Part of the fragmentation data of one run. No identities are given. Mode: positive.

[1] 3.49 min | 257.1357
[257.1344,28]
[253.9484,5]
[252.9575,46]
[249.0966,3]
[248.9402,11]
[236.9490,11]
[235.9512,13]
[234.9499,100]
[231.9317,3]
[230.9307,10]
[216.9414,10]
[212.9189,5]
[198.9290,7]
[194.9457,4]
[176.9340,5]
[158.9260,5]
[107.0847,3]
[102.9724,4]

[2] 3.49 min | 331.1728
[331.1721,100]
[329.1541,3]
[311.0485,2]
[309.0553,2]
[299.9027,1]
[291.0486,1]
[290.8991,1]
[274.1751,1]
[273.1651,11]
[269.9229,1]
[263.0798,4]
[259.1504,3]
[245.0642,2]
[227.0569,1]
[216.1250,1]
[215.1261,2]
[202.1027,2]
[155.0678,1]

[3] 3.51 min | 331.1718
[331.1729,100]
[329.1602,3]
[311.0610,1]
[309.0598,1]
[299.8981,1]
[293.0475,1]
[274.1692,1]
[273.1666,12]
[271.1475,1]
[269.9187,1]
[263.0782,1]
[259.1516,3]
[245.0657,2]
[227.0568,1]
[215.1234,1]
[202.1067,1]
[155.0694,1]
[123.1145,1]

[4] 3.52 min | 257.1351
[257.1360,18]
[254.9613,7]
[253.9526,4]
[252.9568,49]
[248.9402,10]
[245.0697,5]
[236.9501,11]
[235.9515,8]
[234.9503,100]
[230.9332,8]
[227.0612,3]
[216.9381,19]
[212.9179,4]
[198.9285,9]
[194.9504,4]
[158.9277,8]
[130.9290,3]
[84.9612,5]

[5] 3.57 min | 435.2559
[435.2558,100]
[433.2383,5]
[432.8622,2]
[396.8831,6]
[390.8588,2]
[386.8953,2]
[378.8677,11]
[368.8857,11]
[350.8751,4]
[314.8546,2]
[245.0776,2]
[202.1045,3]
[159.0845,3]
[145.0491,2]
[123.1144,3]

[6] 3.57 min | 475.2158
[475.2145,100]
[460.8676,1]
[414.8536,2]
[412.8719,2]
[322.8842,2]
[271.1158,2]
[262.9189,2]
[120.0793,2]

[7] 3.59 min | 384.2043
[384.2062,100]
[381.6995,13]
[368.8733,13]
[349.2286,11]
[336.9117,22]
[332.8927,29]
[331.2133,18]
[314.8804,11]
[313.2073,12]
[269.9204,13]
[140.1394,11]
[123.1137,14]

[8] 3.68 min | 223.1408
[212.0950,8]
[207.0931,8]
[199.9940,9]
[194.9899,16]
[193.0774,8]
[189.0824,7]
[188.9736,8]
[184.9703,22]
[176.9790,49]
[174.9853,100]
[171.0674,8]
[166.9596,7]
[158.9909,8]
[158.9666,12]
[156.9740,22]
[134.9422,10]
[84.9602,14]
[72.0823,8]

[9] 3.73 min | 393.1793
[348.1785,17]
[347.1736,100]
[308.1470,7]
[307.1415,44]
[305.1266,7]
[289.1327,22]
[267.1110,13]
[250.1029,6]
[249.1001,61]
[247.0851,9]
[231.0898,13]
[223.0851,9]
[209.0686,40]
[191.0583,29]
[173.0477,8]
[165.0421,7]
[151.0269,17]
[133.0156,11]

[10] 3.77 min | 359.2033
[359.2026,100]
[356.9283,1]
[338.9068,2]
[336.8788,2]
[329.8821,1]
[321.3758,1]
[318.1556,2]
[317.1583,13]
[308.9127,2]
[290.8966,2]
[270.9174,1]
[262.9187,4]
[253.9119,1]
[193.9468,2]
[145.0487,2]
[81.0689,1]

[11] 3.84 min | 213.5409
[212.0339,79]
[198.0169,18]
[172.0858,15]
[170.0535,45]
[161.0467,17]
[158.9286,11]
[156.0104,22]
[142.9826,39]
[140.0160,12]
[133.9798,24]
[131.0586,12]
[108.0437,100]
[107.0613,14]
[102.9691,18]
[93.0564,21]
[92.0482,26]
[84.9591,53]
[80.0517,10]

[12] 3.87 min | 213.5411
[212.0340,83]
[200.9437,23]
[198.0197,30]
[172.0855,11]
[170.0529,57]
[161.9968,14]
[161.0511,17]
[156.0114,15]
[142.9840,31]
[133.9789,26]
[131.0610,13]
[108.0445,94]
[102.9692,17]
[93.0595,18]
[92.0499,44]
[84.9600,100]
[81.0468,11]
[70.9812,11]

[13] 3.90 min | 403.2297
[403.2314,100]
[387.2338,12]
[361.1795,6]
[342.2630,4]
[341.1811,4]
[232.9311,5]
[202.1065,9]

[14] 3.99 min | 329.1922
[329.1928,100]
[298.8927,2]
[295.1057,4]
[288.1511,3]
[287.1458,16]
[278.0991,4]
[277.0959,28]
[260.0879,4]
[259.0846,34]
[242.0756,2]
[241.2041,17]
[241.0741,9]
[230.9302,2]
[223.0636,2]
[203.0578,3]
[140.1407,2]
[123.1177,7]
[81.0713,2]

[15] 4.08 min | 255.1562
[255.1569,44]
[252.9524,32]
[248.9389,10]
[239.9359,7]
[236.9487,6]
[235.9523,7]
[234.9500,100]
[232.9321,13]
[231.9244,5]
[230.9306,16]
[216.9389,16]
[212.9188,5]
[198.9304,11]
[194.9495,7]
[176.9378,6]
[174.9843,6]
[170.9618,5]
[158.9277,14]

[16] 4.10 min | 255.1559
[255.1554,53]
[252.9585,34]
[248.9382,6]
[236.9400,4]
[235.9470,7]
[234.9508,100]
[233.9297,4]
[230.9311,9]
[221.9268,4]
[216.9399,18]
[214.9333,4]
[212.9196,8]
[198.9285,11]
[194.9481,6]
[176.9366,5]
[163.0276,4]
[158.9263,12]
[84.9597,8]

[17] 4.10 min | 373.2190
[373.2191,100]
[370.8783,2]
[368.8861,1]
[355.9130,1]
[355.8888,1]
[354.8828,3]
[352.8652,1]
[332.1768,1]
[331.1721,12]
[330.8864,1]
[308.9967,1]
[308.9021,1]
[297.9898,4]
[269.9224,1]
[247.9306,3]
[202.1059,2]
[145.0503,1]

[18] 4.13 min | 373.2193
[373.2194,100]
[368.8851,1]
[355.9566,1]
[354.8855,6]
[336.8756,2]
[332.1797,2]
[331.1701,9]
[329.8882,1]
[297.9898,2]
[276.9827,2]
[266.9210,1]
[247.9315,3]
[243.9388,2]
[204.9717,1]
[202.1072,3]
[136.9937,1]
[100.9742,1]
[58.9632,2]

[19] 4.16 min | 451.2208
[449.2572,17]
[407.2195,4]
[406.2190,18]
[405.2155,100]
[365.1853,3]
[348.1762,8]
[347.1742,47]
[329.1635,3]
[308.1465,4]
[307.1419,32]
[290.1348,4]
[289.1314,23]
[267.1126,6]
[249.1003,28]
[247.0824,4]
[231.0891,5]
[209.0689,11]
[191.0578,10]

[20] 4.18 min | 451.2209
[449.2570,8]
[407.2194,5]
[406.2183,21]
[405.2154,100]
[348.1768,11]
[347.1733,50]
[329.1597,4]
[308.1466,5]
[307.1430,31]
[305.1245,4]
[289.1306,21]
[267.1087,4]
[250.1048,4]
[249.1004,32]
[247.0831,4]
[231.0895,7]
[209.0687,10]
[191.0586,13]

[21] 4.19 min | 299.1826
[299.1829,100]
[296.9153,5]
[269.9240,6]
[266.9519,20]
[257.1377,13]
[250.9374,20]
[248.9403,29]
[232.9312,9]
[231.9276,5]
[230.9284,13]
[222.9448,8]
[212.9176,13]
[204.9331,5]
[194.9493,17]
[186.9218,9]
[176.9356,11]
[158.9277,11]
[84.9603,12]

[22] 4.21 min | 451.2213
[449.2712,12]
[431.2591,5]
[414.8470,5]
[407.2199,4]
[406.2179,18]
[405.2166,100]
[348.1754,8]
[347.1735,56]
[307.1421,31]
[305.1261,5]
[289.1304,18]
[267.1102,6]
[249.0992,30]
[247.0840,5]
[231.0878,10]
[209.0694,13]
[191.0566,14]
[151.0273,6]

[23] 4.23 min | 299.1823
[299.1820,100]
[269.9217,2]
[267.9154,2]
[266.9520,6]
[260.9156,2]
[258.9084,2]
[257.1356,15]
[250.9362,2]
[248.9406,6]
[230.9287,5]
[229.0753,2]
[222.9444,2]
[214.9174,2]
[212.9167,3]
[194.9490,3]
[176.9385,3]
[158.9266,6]
[84.9609,2]

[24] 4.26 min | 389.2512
[389.2508,100]
[387.2357,44]
[368.8767,1]
[364.9070,1]
[346.8976,1]
[336.9154,2]
[202.1073,1]

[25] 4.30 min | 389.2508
[389.2496,100]
[387.2352,46]
[382.9123,2]
[368.8828,2]
[364.9094,5]
[352.8682,2]
[350.8748,2]
[346.9010,4]
[336.9164,9]
[318.9026,5]
[290.9005,2]
[282.8786,2]
[262.9200,2]

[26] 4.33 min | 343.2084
[343.2090,100]
[309.0596,1]
[302.1629,2]
[301.1626,13]
[291.1133,1]
[273.1020,1]
[202.1055,1]
[123.1169,1]

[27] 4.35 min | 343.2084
[343.2088,100]
[330.3863,1]
[302.1624,2]
[301.1624,13]
[301.0717,1]
[291.1126,2]
[273.0968,2]
[255.0888,1]
[216.9762,1]
[202.1086,1]
[123.1175,1]
[105.0358,1]

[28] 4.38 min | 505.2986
[505.2973,100]
[503.2067,1]
[502.2253,1]
[489.3014,4]
[463.2541,4]
[428.8485,1]
[426.8181,1]
[417.8380,1]
[398.8588,1]
[359.8671,1]
[329.8878,1]
[202.1117,1]
[123.1168,1]

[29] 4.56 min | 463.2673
[463.2707,44]
[461.2720,100]
[460.7608,2]
[460.2639,4]
[445.2657,3]
[428.8473,2]
[390.2535,19]
[389.2508,69]
[371.2423,4]
[368.8805,3]
[331.2092,5]

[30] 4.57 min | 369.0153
[355.9567,53]
[354.8794,47]
[329.8856,45]
[297.9895,50]
[277.0945,36]
[247.9343,100]
[202.1054,66]
[193.9465,40]

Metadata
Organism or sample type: Mus musculus
MS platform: impact
Preparation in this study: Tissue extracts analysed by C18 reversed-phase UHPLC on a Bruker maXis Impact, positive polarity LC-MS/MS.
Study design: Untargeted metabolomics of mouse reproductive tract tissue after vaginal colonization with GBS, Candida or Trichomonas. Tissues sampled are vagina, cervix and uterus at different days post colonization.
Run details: method: C18 RP-UHPLC positive maXis Impact; material: vagina; treatment: Candida colonization
Accession: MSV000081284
